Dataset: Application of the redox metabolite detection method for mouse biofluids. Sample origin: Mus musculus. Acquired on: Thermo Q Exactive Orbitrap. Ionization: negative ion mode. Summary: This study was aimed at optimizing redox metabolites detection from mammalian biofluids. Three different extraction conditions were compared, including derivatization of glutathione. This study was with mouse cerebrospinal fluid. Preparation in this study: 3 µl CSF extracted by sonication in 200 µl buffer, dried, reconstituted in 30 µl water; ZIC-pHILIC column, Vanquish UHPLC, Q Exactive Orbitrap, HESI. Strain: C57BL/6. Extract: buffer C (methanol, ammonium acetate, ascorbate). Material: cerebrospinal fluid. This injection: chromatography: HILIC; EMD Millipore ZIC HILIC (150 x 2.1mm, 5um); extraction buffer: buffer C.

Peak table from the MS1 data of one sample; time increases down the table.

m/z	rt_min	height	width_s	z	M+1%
166.044	19.57	2.2e4	14	-	-
310.935	19.59	3.1e4	21	-	-
295.907	19.59	1.6e5	27	-	-
230.936	19.59	1.6e5	32	-	-
171.960	19.59	1.5e5	32	-	-
394.965	19.59	1.5e5	3	-	-
172.958	19.59	1.1e5	32	-	-
772.249	19.59	9.3e4	44	-	-
878.214	19.59	8.8e4	27	-	-
164.964	19.59	8.2e4	36	-	-
313.918	19.59	7.5e4	19	-	-
838.729	19.59	6.1e4	21	-	-
145.014	19.59	4.5e4	14	-	-
909.371	19.59	4.4e4	14	-	-
767.752	19.59	4.3e4	33	-	-
154.947	19.59	4.0e4	27	-	-
334.917	19.59	3.3e4	8	-	-
186.972	19.59	3.3e4	38	-	-
294.921	19.59	3.2e4	8	-	-
165.997	19.59	3.1e4	15	-	-
449.861	19.59	2.9e4	3	-	-
134.047	19.59	2.9e4	27	-	-
127.040	19.59	2.8e4	33	-	-
126.020	19.59	2.7e4	6	-	-
116.928	19.59	2.2e4	11	-	-
419.867	19.59	2.1e4	6	-	-
236.174	19.59	2.1e4	6	-	-
507.836	19.61	7.7e4	35	-	-
187.955	19.62	1.0e5	27	-	-
190.955	19.62	7.7e4	32	-	-
204.971	19.62	7.6e4	32	-	-
141.981	19.62	6.9e4	30	-	-
399.884	19.62	5.1e4	19	-	-
100.989	19.62	4.1e4	12	-	-
182.989	19.62	4.0e4	26	-	-
400.841	19.62	3.7e4	18	-	-
206.940	19.62	3.1e4	8	-	-
334.875	19.62	3.0e4	14	-	-
376.907	19.62	2.4e4	29	-	-
79.864	19.62	1.9e4	41	-	-
